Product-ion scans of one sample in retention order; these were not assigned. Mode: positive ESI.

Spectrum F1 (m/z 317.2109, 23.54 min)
177.129; 5 / 212.068; 4
216.044; 8 / 219.181; 4
220.126; 5 / 228.171; 4
230.071; 5 / 239.991; 6
244.091; 7 / 246.103; 4
248.120; 5 / 254.222; 7
257.097; 7 / 258.093; 33
272.126; 11 / 274.278; 9
275.221; 5 / 276.296; 19
282.101; 13 / 290.279; 12
300.224; 100 / 301.356; 5

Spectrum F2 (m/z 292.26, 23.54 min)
166.079; 4 / 187.143; 2
219.096; 100 / 220.073; 2
222.110; 2 / 232.203; 3
236.110; 3 / 246.182; 7
247.069; 6 / 248.051; 6
249.211; 3 / 250.026; 3
260.173; 2 / 262.139; 4
264.178; 6 / 264.956; 4
274.162; 39 / 275.088; 15
278.021; 3

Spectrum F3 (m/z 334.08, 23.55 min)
149.000; 4 / 154.037; 5
234.248; 4 / 243.126; 4
259.168; 7 / 272.105; 9
273.111; 10 / 274.235; 8
275.897; 4 / 287.122; 7
288.153; 17 / 289.295; 4
290.068; 7 / 291.100; 11
297.119; 7 / 298.159; 12
301.936; 5 / 305.183; 6
306.274; 8 / 315.006; 7
315.946; 100 / 317.281; 13

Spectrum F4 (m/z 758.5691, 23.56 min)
281.225; 45 / 309.340; 32
335.279; 30 / 344.929; 27
348.340; 53 / 363.077; 39
409.145; 41 / 490.034; 28
562.279; 38 / 658.810; 55
660.296; 45 / 662.138; 64
698.225; 72 / 701.466; 44
703.138; 30 / 703.909; 36
712.017; 76 / 714.471; 85
722.262; 52 / 739.667; 39
740.527; 100 / 741.515; 86

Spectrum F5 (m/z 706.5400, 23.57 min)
222.054; 52 / 424.106; 33
468.177; 47 / 469.139; 53
526.997; 27 / 528.158; 54
534.090; 25 / 608.118; 25
609.461; 49 / 616.194; 26
626.118; 31 / 627.280; 39
641.451; 28 / 644.154; 27
660.898; 27 / 662.280; 51
663.155; 49 / 670.638; 43
673.964; 57 / 676.325; 64
677.557; 43 / 688.368; 100

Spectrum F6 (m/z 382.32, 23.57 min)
266.261; 4 / 283.244; 5
293.318; 3 / 296.121; 8
297.208; 3 / 319.151; 8
319.996; 5 / 321.155; 6
322.062; 9 / 324.161; 5
328.337; 3 / 335.925; 6
337.223; 12 / 338.117; 12
346.149; 18 / 347.050; 15
352.280; 3 / 354.216; 7
362.221; 6 / 364.200; 100
365.111; 22 / 366.111; 5

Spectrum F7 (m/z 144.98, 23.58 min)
72.093; 9 / 72.902; 19
83.057; 10 / 84.926; 71
85.871; 19 / 88.029; 26
97.052; 4 / 98.055; 7
99.065; 42 / 100.120; 4
103.010; 24 / 113.078; 9
125.878; 3 / 127.024; 100
127.946; 9

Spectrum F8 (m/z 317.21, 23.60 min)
177.206; 3 / 187.067; 3
197.048; 3 / 201.186; 5
211.179; 4 / 215.188; 6
219.102; 4 / 225.189; 4
229.144; 5 / 233.108; 4
239.199; 11 / 243.014; 3
253.214; 5 / 255.241; 3
257.257; 20 / 271.275; 17
273.305; 3 / 275.162; 16
281.205; 12 / 289.163; 11
299.142; 100 / 300.292; 5

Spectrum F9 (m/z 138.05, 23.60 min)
78.973; 2 / 82.035; 2
95.921; 78 / 97.012; 31
109.966; 35 / 110.891; 3
115.156; 10 / 119.999; 21
120.966; 20 / 138.050; 100

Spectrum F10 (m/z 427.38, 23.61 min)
128.966; 9 / 238.127; 9
261.107; 5 / 269.175; 21
285.118; 5 / 287.213; 11
289.221; 5 / 309.949; 7
315.126; 5 / 327.204; 6
367.140; 6 / 369.109; 6
381.016; 15 / 382.355; 13
383.229; 5 / 391.222; 27
392.145; 9 / 397.221; 6
399.172; 15 / 400.380; 7
409.078; 100 / 410.110; 25

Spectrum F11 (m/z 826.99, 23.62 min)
266.183; 40 / 384.120; 14
405.952; 16 / 406.690; 36
489.887; 11 / 526.190; 11
534.337; 21 / 592.209; 8
594.081; 50 / 762.340; 15
764.256; 23 / 765.336; 85
766.834; 22 / 768.148; 21
773.373; 10 / 790.824; 33
794.256; 28 / 796.306; 9
798.114; 10 / 808.000; 4
808.500; 94 / 809.163; 100

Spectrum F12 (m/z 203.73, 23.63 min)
120.933; 3 / 125.960; 65
132.950; 5 / 138.056; 10
139.932; 2 / 144.091; 3
148.060; 3 / 158.007; 3
159.067; 3 / 160.061; 4
161.030; 4 / 161.953; 6
162.947; 3 / 167.876; 31
172.106; 3 / 174.995; 15
175.975; 9 / 184.979; 19
186.011; 100 / 187.129; 13
188.076; 5 / 189.108; 8

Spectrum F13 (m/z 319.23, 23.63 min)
165.171; 8 / 192.024; 5
205.137; 5 / 215.180; 5
227.094; 4 / 251.150; 5
255.039; 10 / 257.323; 7
259.271; 9 / 260.257; 6
265.031; 5 / 271.240; 5
273.050; 35 / 275.086; 9
276.221; 4 / 283.139; 7
283.926; 4 / 287.153; 5
291.129; 9 / 292.331; 4
301.204; 100 / 302.056; 9

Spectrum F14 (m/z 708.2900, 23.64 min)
266.708; 13 / 283.040; 11
391.266; 58 / 468.535; 16
476.947; 10 / 484.306; 27
500.996; 23 / 519.433; 26
545.248; 52 / 548.336; 21
579.601; 23 / 582.240; 15
590.909; 21 / 628.004; 26
646.177; 31 / 661.487; 48
664.207; 65 / 664.865; 14
673.446; 11 / 690.246; 100
691.295; 62 / 698.798; 29

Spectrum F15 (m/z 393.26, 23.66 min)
219.154; 11 / 221.039; 36
223.248; 4 / 230.965; 5
237.157; 8 / 246.977; 8
249.018; 11 / 251.020; 5
265.014; 96 / 293.211; 4
307.146; 5 / 327.118; 4
333.205; 9 / 335.004; 3
347.171; 73 / 349.102; 4
357.114; 9 / 361.250; 6
363.315; 7 / 366.291; 6
375.074; 100 / 376.020; 9

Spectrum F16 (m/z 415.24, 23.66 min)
187.117; 3 / 286.053; 3
298.254; 6 / 301.151; 3
315.085; 3 / 323.316; 5
326.310; 6 / 342.045; 4
353.298; 6 / 354.961; 6
367.157; 7 / 369.065; 17
370.328; 6 / 371.217; 5
373.444; 4 / 379.017; 11
380.231; 7 / 385.228; 3
396.280; 4 / 397.104; 100
398.262; 16 / 400.166; 3

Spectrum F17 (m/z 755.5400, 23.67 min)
259.016; 4 / 263.140; 5
361.054; 3 / 453.446; 2
513.408; 4 / 571.448; 7
572.483; 20 / 632.156; 7
647.195; 3 / 695.744; 8
696.448; 100 / 697.574; 2
709.421; 6 / 711.426; 3
712.033; 3 / 713.766; 4
716.989; 2 / 735.054; 14
736.981; 20

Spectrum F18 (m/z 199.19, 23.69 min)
68.988; 23 / 71.999; 18
80.871; 41 / 83.063; 42
84.084; 26 / 86.044; 17
97.093; 14 / 97.939; 15
99.973; 12 / 108.034; 11
111.038; 35 / 129.102; 27
152.988; 27 / 154.932; 13
155.997; 13 / 157.144; 29
158.105; 15 / 163.182; 24
167.035; 11 / 171.080; 50
180.926; 100 / 181.976; 31

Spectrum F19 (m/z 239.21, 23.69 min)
124.988; 5 / 133.024; 4
140.960; 4 / 150.961; 3
163.041; 3 / 164.950; 6
169.119; 3 / 179.032; 14
180.036; 6 / 181.088; 6
182.138; 7 / 183.230; 4
193.186; 16 / 194.085; 6
195.089; 12 / 197.083; 38
197.995; 6 / 206.977; 5
211.149; 14 / 212.093; 5
221.070; 100 / 222.139; 16

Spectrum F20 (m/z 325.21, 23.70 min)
147.174; 3 / 175.085; 2
189.175; 3 / 209.124; 4
219.039; 2 / 240.076; 2
261.159; 4 / 263.254; 4
265.073; 8 / 268.123; 28
269.183; 100 / 279.178; 7
280.252; 6 / 281.168; 7
283.265; 3 / 289.115; 4
295.291; 2 / 297.247; 6
307.081; 81 / 307.769; 7
316.327; 3

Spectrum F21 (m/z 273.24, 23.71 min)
114.032; 8 / 171.167; 5
173.201; 8 / 189.196; 7
199.145; 6 / 205.181; 8
212.083; 8 / 214.096; 22
215.076; 8 / 216.930; 10
227.089; 17 / 228.213; 5
230.238; 7 / 231.069; 16
231.908; 6 / 237.069; 9
243.081; 7 / 245.208; 19
246.166; 7 / 255.006; 100
256.097; 14 / 258.135; 6

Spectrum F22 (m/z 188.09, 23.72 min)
59.985; 4 / 83.975; 4
84.897; 6 / 95.906; 3
107.027; 3 / 110.945; 6
126.088; 70 / 128.011; 13
129.019; 5 / 132.018; 7
138.100; 4 / 140.987; 4
142.092; 19 / 146.011; 28
147.108; 18 / 151.934; 9
160.137; 6 / 165.039; 4
170.071; 100 / 171.191; 9
171.999; 7 / 173.178; 5

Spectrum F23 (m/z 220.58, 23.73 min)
122.866; 5 / 124.860; 7
131.097; 5 / 160.025; 12
161.067; 13 / 163.167; 5
164.115; 6 / 165.147; 5
174.181; 8 / 175.149; 6
176.060; 12 / 177.005; 20
178.057; 28 / 179.111; 29
189.088; 6 / 190.195; 7
191.136; 8 / 192.174; 23
193.139; 17 / 202.055; 100
203.120; 75 / 204.035; 36

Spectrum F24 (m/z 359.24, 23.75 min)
190.879; 6 / 203.152; 7
244.238; 6 / 256.021; 10
267.071; 7 / 284.139; 7
285.131; 6 / 295.025; 10
296.241; 11 / 297.138; 18
298.196; 10 / 299.256; 8
300.195; 8 / 303.332; 13
313.327; 14 / 314.030; 18
315.179; 22 / 322.948; 13
329.154; 9 / 331.211; 12
341.140; 100 / 342.103; 25

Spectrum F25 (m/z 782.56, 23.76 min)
333.220; 16 / 414.156; 15
420.414; 20 / 426.117; 8
430.111; 10 / 438.078; 9
468.096; 12 / 482.030; 12
525.575; 28 / 527.395; 15
536.359; 24 / 622.029; 9
651.088; 9 / 661.384; 15
681.875; 8 / 687.254; 17
720.282; 7 / 732.835; 15
746.354; 34 / 747.067; 11
756.092; 13 / 764.329; 100

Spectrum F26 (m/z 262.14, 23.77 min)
145.925; 11 / 147.150; 3
161.065; 4 / 166.065; 4
175.126; 7 / 188.222; 4
192.112; 7 / 202.126; 27
203.195; 13 / 204.156; 5
206.093; 76 / 207.019; 7
215.976; 19 / 217.143; 7
218.132; 8 / 220.089; 26
226.181; 7 / 230.014; 4
233.127; 4 / 244.108; 100
245.096; 16 / 247.075; 57

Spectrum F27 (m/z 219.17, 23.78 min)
119.076; 2 / 121.088; 5
130.018; 2 / 134.962; 8
145.083; 4 / 146.008; 3
149.099; 3 / 160.036; 4
161.095; 13 / 162.201; 3
163.047; 42 / 175.068; 3
175.985; 4 / 177.158; 14
178.016; 5 / 179.064; 3
187.174; 3 / 189.096; 4
191.074; 8 / 201.061; 25
202.195; 8 / 203.172; 100

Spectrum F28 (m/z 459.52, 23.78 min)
197.208; 8 / 306.297; 6
316.359; 9 / 332.246; 6
339.988; 6 / 345.406; 8
372.376; 5 / 379.180; 5
380.297; 5 / 384.971; 8
399.004; 9 / 401.363; 6
414.265; 11 / 415.189; 15
416.025; 8 / 423.250; 23
424.393; 18 / 429.111; 7
431.135; 18 / 441.152; 100
441.968; 49 / 442.894; 5

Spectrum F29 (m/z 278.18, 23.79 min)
142.080; 3 / 149.178; 3
164.070; 4 / 174.095; 3
178.020; 2 / 191.035; 3
204.090; 6 / 218.241; 6
219.204; 19 / 222.103; 3
232.155; 9 / 233.151; 8
234.105; 4 / 235.052; 19
236.103; 100 / 237.074; 3
242.095; 6 / 248.029; 4
250.074; 12 / 257.882; 4
260.069; 46 / 261.011; 12

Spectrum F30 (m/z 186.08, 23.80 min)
59.920; 4 / 87.923; 3
111.919; 2 / 116.011; 2
126.040; 16 / 127.075; 4
130.043; 3 / 138.064; 10
139.916; 7 / 141.886; 2
143.909; 32 / 156.115; 5
167.972; 100

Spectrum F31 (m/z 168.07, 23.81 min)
84.080; 3 / 95.999; 3
97.913; 13 / 107.928; 10
108.880; 12 / 109.911; 3
122.038; 3 / 123.126; 3
124.026; 23 / 125.103; 5
125.947; 100 / 126.939; 10
136.026; 6 / 137.994; 34
138.872; 4 / 139.977; 20
150.093; 54 / 151.115; 13

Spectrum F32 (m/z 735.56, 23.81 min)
296.914; 17 / 339.078; 9
362.302; 23 / 376.998; 20
394.077; 16 / 407.279; 12
409.120; 13 / 545.202; 9
545.843; 11 / 572.155; 13
589.537; 11 / 615.469; 16
634.311; 13 / 639.020; 33
654.076; 9 / 665.867; 9
667.653; 16 / 676.292; 9
687.046; 21 / 691.335; 31
691.948; 10 / 717.224; 100

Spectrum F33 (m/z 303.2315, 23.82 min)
148.991; 2 / 159.067; 2
197.115; 2 / 203.080; 4
223.048; 2 / 229.124; 3
231.158; 2 / 242.140; 2
243.220; 2 / 257.089; 4
259.106; 5 / 267.987; 2
271.042; 2 / 273.108; 3
275.146; 4 / 285.208; 100
286.225; 11

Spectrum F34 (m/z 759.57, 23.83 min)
307.967; 22 / 344.009; 17
361.314; 21 / 538.998; 15
613.344; 35 / 639.513; 18
653.516; 19 / 659.276; 20
661.240; 15 / 662.310; 14
695.473; 21 / 698.089; 31
700.984; 17 / 701.823; 24
711.612; 12 / 715.422; 48
716.091; 42 / 723.371; 43
738.424; 13 / 740.725; 15
741.294; 100 / 743.072; 14

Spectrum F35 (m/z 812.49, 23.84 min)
418.259; 9 / 432.199; 3
440.373; 5 / 528.347; 8
565.967; 4 / 571.986; 5
642.849; 10 / 666.380; 12
690.264; 7 / 730.044; 4
733.052; 9 / 754.429; 100
755.949; 13 / 762.538; 6
768.232; 17 / 794.335; 24
795.057; 11

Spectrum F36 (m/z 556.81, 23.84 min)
291.081; 14 / 301.246; 13
306.374; 12 / 371.167; 13
417.233; 14 / 429.387; 12
453.296; 13 / 474.206; 16
493.188; 14 / 494.264; 13
495.234; 19 / 496.281; 29
497.114; 14 / 511.234; 12
513.383; 29 / 521.089; 30
526.406; 12 / 529.333; 13
538.127; 100 / 539.169; 99
540.214; 29 / 547.591; 18

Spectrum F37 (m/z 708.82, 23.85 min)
413.114; 15 / 415.255; 22
453.253; 44 / 474.855; 42
496.114; 15 / 513.219; 18
551.007; 16 / 581.369; 17
602.304; 15 / 604.310; 25
619.514; 18 / 634.497; 10
635.199; 13 / 645.422; 15
661.946; 12 / 662.850; 31
665.132; 44 / 673.458; 42
676.403; 11 / 685.078; 19
690.362; 100 / 691.004; 60

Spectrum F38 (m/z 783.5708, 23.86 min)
289.212; 33 / 333.243; 16
466.212; 11 / 500.859; 7
542.296; 9 / 548.864; 22
577.383; 7 / 581.706; 11
603.119; 16 / 624.097; 17
637.229; 15 / 653.484; 20
668.285; 11 / 684.564; 25
685.622; 16 / 695.374; 15
709.418; 30 / 723.986; 22
739.082; 100 / 747.123; 17
751.930; 23 / 765.622; 33

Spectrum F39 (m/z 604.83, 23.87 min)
204.993; 7 / 272.204; 8
344.328; 8 / 352.419; 14
373.326; 6 / 444.302; 7
449.155; 7 / 457.138; 8
484.448; 9 / 507.448; 9
517.523; 8 / 530.128; 7
540.235; 8 / 543.486; 7
551.246; 10 / 552.081; 14
560.386; 11 / 561.098; 23
563.574; 12 / 575.202; 9
586.195; 100 / 587.171; 56

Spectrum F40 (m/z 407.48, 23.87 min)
204.094; 7 / 269.185; 5
275.069; 5 / 283.157; 7
288.209; 5 / 304.997; 7
317.143; 6 / 322.166; 4
332.169; 5 / 343.175; 5
346.858; 5 / 349.041; 16
361.113; 23 / 362.349; 15
363.045; 11 / 364.307; 7
371.218; 18 / 372.304; 6
377.339; 10 / 379.307; 5
389.049; 100 / 390.263; 46

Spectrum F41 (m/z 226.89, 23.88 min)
95.128; 5 / 139.153; 5
148.101; 5 / 158.951; 12
164.078; 4 / 166.178; 10
167.084; 6 / 167.873; 12
169.050; 5 / 169.971; 7
180.053; 14 / 181.069; 14
183.178; 6 / 184.151; 12
184.996; 15 / 190.168; 7
191.085; 14 / 194.973; 5
199.148; 25 / 208.058; 49
209.139; 100 / 211.207; 8

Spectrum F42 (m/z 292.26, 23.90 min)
166.150; 2 / 177.997; 3
190.122; 3 / 219.123; 100
222.017; 3 / 230.140; 2
231.059; 2 / 232.118; 3
233.061; 3 / 246.191; 7
247.108; 4 / 248.108; 5
249.991; 3 / 264.104; 7
265.187; 3 / 274.115; 44
275.138; 12 / 285.171; 2

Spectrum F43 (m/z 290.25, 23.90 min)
93.005; 4 / 95.049; 19
121.043; 34 / 134.947; 38
175.106; 30 / 177.088; 100
188.067; 4 / 219.074; 7
229.178; 7 / 230.224; 13
232.265; 4 / 244.065; 10
245.150; 5 / 246.212; 5
248.310; 6 / 254.120; 5
258.210; 7 / 259.148; 5
262.115; 9 / 272.094; 72
273.050; 18 / 275.267; 4

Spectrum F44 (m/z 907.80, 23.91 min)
382.807; 22 / 472.239; 17
481.390; 55 / 490.276; 26
507.207; 13 / 548.222; 33
573.225; 26 / 577.016; 26
581.414; 17 / 608.620; 16
647.446; 12 / 793.151; 21
827.281; 32 / 841.496; 31
853.702; 16 / 861.224; 10
863.069; 67 / 871.534; 63
889.150; 100 / 889.833; 3

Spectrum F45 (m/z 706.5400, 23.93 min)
392.058; 26 / 404.185; 34
406.756; 39 / 433.492; 22
441.240; 47 / 529.363; 23
545.393; 29 / 586.696; 30
608.406; 27 / 609.328; 47
632.322; 26 / 644.283; 26
646.384; 85 / 647.566; 56
660.990; 28 / 662.277; 37
663.184; 30 / 664.256; 33
670.330; 54 / 676.217; 66
688.325; 100 / 689.250; 28

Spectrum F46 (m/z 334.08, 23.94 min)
144.846; 6 / 166.207; 4
170.068; 4 / 183.113; 5
211.147; 4 / 221.027; 4
234.165; 5 / 269.317; 4
274.027; 8 / 276.045; 4
278.289; 4 / 279.145; 4
287.297; 5 / 288.255; 15
289.233; 10 / 290.208; 13
299.177; 6 / 304.964; 9
306.129; 14 / 315.161; 41
316.127; 100 / 317.080; 9

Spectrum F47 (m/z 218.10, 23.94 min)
126.008; 36 / 134.914; 9
138.040; 27 / 146.988; 7
148.032; 8 / 159.055; 8
159.979; 14 / 162.042; 12
167.910; 79 / 172.113; 12
173.078; 10 / 174.213; 11
176.048; 23 / 177.025; 19
182.148; 7 / 186.154; 43
188.065; 12 / 189.064; 14
190.179; 34 / 200.004; 100
201.174; 10 / 203.190; 8

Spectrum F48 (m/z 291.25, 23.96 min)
94.955; 16 / 121.053; 26
122.086; 23 / 135.004; 35
135.932; 8 / 174.972; 24
176.110; 13 / 177.060; 79
178.137; 81 / 191.045; 10
203.058; 10 / 217.211; 7
231.920; 10 / 233.120; 7
245.124; 11 / 246.131; 17
247.186; 22 / 249.253; 9
261.258; 11 / 263.201; 9
273.095; 100 / 274.273; 17

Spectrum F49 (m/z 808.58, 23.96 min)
303.043; 11 / 447.039; 12
473.285; 20 / 539.372; 11
554.168; 19 / 583.144; 29
605.828; 26 / 615.346; 17
642.423; 19 / 643.080; 29
672.057; 16 / 729.352; 27
736.372; 12 / 745.594; 13
747.447; 10 / 752.834; 12
763.379; 12 / 764.359; 15
771.822; 18 / 777.427; 50
779.044; 10 / 790.131; 100

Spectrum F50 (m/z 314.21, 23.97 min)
149.187; 4 / 160.024; 6
199.053; 6 / 200.177; 5
201.220; 4 / 206.046; 4
227.166; 5 / 239.824; 13
252.139; 8 / 253.821; 7
255.077; 10 / 256.048; 4
268.152; 22 / 269.256; 8
269.948; 16 / 272.124; 11
278.162; 21 / 282.312; 8
283.149; 8 / 286.065; 32
296.188; 100 / 297.101; 15

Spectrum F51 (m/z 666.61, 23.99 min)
256.172; 6 / 269.164; 9
276.194; 17 / 321.234; 11
335.922; 9 / 378.970; 14
442.505; 6 / 453.011; 9
454.033; 6 / 465.474; 9
518.295; 10 / 534.369; 6
582.073; 7 / 584.870; 6
606.517; 9 / 623.509; 5
624.135; 17 / 628.853; 10
633.570; 8 / 637.465; 17
648.297; 100 / 649.307; 35

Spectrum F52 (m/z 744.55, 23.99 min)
384.425; 15 / 407.121; 14
417.343; 28 / 430.140; 31
466.030; 17 / 510.111; 18
516.275; 47 / 545.254; 20
603.582; 100 / 619.019; 68
659.091; 30 / 662.903; 27
682.030; 34 / 686.279; 39
696.935; 38 / 698.127; 38
700.265; 80 / 707.615; 64
708.276; 52 / 709.364; 22
717.250; 31 / 726.340; 20

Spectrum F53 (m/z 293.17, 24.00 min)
136.984; 4 / 170.889; 8
177.121; 4 / 203.145; 5
207.023; 8 / 219.154; 83
220.208; 33 / 222.210; 5
235.032; 4 / 247.184; 17
248.179; 6 / 249.154; 10
250.300; 5 / 251.130; 7
253.189; 4 / 257.205; 5
265.288; 11 / 274.322; 9
275.114; 100 / 276.112; 30
279.121; 4 / 293.173; 30

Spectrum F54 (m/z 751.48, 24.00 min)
343.201; 14 / 391.360; 12
507.130; 19 / 510.325; 12
517.470; 13 / 537.580; 11
550.791; 39 / 551.420; 49
576.147; 26 / 597.295; 18
624.826; 49 / 633.639; 15
657.509; 11 / 667.220; 16
669.080; 15 / 679.193; 12
707.560; 12 / 709.370; 13
715.326; 27 / 717.204; 13
732.984; 100 / 734.112; 14

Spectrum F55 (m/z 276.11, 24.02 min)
175.945; 9 / 178.130; 4
186.031; 7 / 190.136; 7
191.174; 4 / 201.195; 5
203.016; 4 / 204.942; 9
206.141; 5 / 215.957; 8
217.097; 7 / 219.946; 6
230.123; 7 / 231.033; 8
232.126; 8 / 232.913; 7
233.860; 14 / 248.186; 8
257.214; 14 / 258.083; 100
258.972; 11 / 261.185; 5

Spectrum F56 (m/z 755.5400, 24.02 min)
373.173; 4 / 399.489; 4
405.415; 5 / 417.199; 2
479.899; 6 / 513.200; 4
572.521; 9 / 628.612; 2
640.005; 3 / 672.926; 10
676.485; 6 / 691.040; 3
692.061; 4 / 695.442; 12
696.490; 100 / 701.259; 5
706.243; 3 / 709.370; 4
718.895; 3 / 723.011; 3
737.212; 32 / 738.214; 12

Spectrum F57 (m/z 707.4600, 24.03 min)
353.173; 13 / 362.444; 9
368.094; 16 / 426.985; 34
469.428; 20 / 487.322; 14
496.408; 12 / 507.243; 100
520.479; 27 / 524.338; 24
541.454; 11 / 545.230; 12
561.079; 15 / 589.006; 12
611.202; 11 / 619.364; 13
653.143; 29 / 660.447; 9
661.897; 20 / 663.410; 11
677.365; 11 / 689.001; 66

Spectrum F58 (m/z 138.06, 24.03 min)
81.917; 5 / 96.009; 100
96.883; 37 / 110.012; 42
110.879; 2 / 119.843; 22
121.015; 10

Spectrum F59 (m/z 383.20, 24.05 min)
181.064; 2 / 207.124; 3
224.949; 2 / 253.175; 2
267.121; 26 / 271.192; 2
281.112; 9 / 319.107; 3
323.149; 4 / 327.087; 100
337.263; 3 / 355.276; 2
365.138; 14

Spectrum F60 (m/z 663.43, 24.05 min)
417.386; 2 / 420.974; 2
463.213; 38 / 464.350; 5
491.112; 3 / 533.251; 3
539.058; 2 / 575.329; 4
577.144; 2 / 582.827; 3
589.503; 2 / 615.320; 2
618.020; 2 / 619.258; 8
620.231; 3 / 627.100; 5
628.255; 4 / 631.342; 2
645.132; 12 / 646.409; 7
654.085; 4 / 663.431; 100

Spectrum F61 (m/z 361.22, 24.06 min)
184.944; 8 / 258.921; 100
297.054; 2 / 303.158; 2
315.052; 4 / 318.143; 2
325.287; 4 / 342.331; 4
343.131; 18 / 343.984; 4

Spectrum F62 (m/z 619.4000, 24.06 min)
233.263; 8 / 293.155; 9
321.892; 11 / 405.099; 7
419.348; 100 / 420.216; 17
467.287; 12 / 503.272; 17
522.146; 9 / 531.427; 12
546.338; 8 / 551.176; 10
557.053; 11 / 573.041; 12
575.312; 23 / 576.217; 17
583.165; 16 / 583.943; 20
589.430; 9 / 600.841; 53
601.676; 27 / 602.257; 21

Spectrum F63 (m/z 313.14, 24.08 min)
90.928; 14 / 149.033; 46
185.036; 6 / 199.202; 7
204.857; 100 / 223.207; 5
241.888; 5 / 249.245; 6
253.209; 6 / 254.186; 5
267.263; 9 / 269.106; 6
270.128; 7 / 271.187; 7
277.264; 11 / 281.192; 8
285.178; 12 / 293.986; 6
295.205; 74 / 296.053; 13
303.759; 5 / 313.144; 64

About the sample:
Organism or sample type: Ircinia campana
MS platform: 7T LTQ FT Ultra, Thermo Fisher Scientific
Study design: Dissolved organic matter in reef seawater was profiled to test how sponge metabolism changes its composition. Seawater entering (inhalant) and exiting (exhalent) two Caribbean sponge species was compared with off reef seawater.
Sample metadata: material: seawater dissolved organic matter extract; treatment: inhalant reef water; method: reverse phase LC, positive ESI, FT-ICR; setting: near-shore hard bottom reef
Study: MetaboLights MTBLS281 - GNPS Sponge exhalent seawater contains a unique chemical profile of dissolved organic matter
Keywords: Coral reef sea water
Accession: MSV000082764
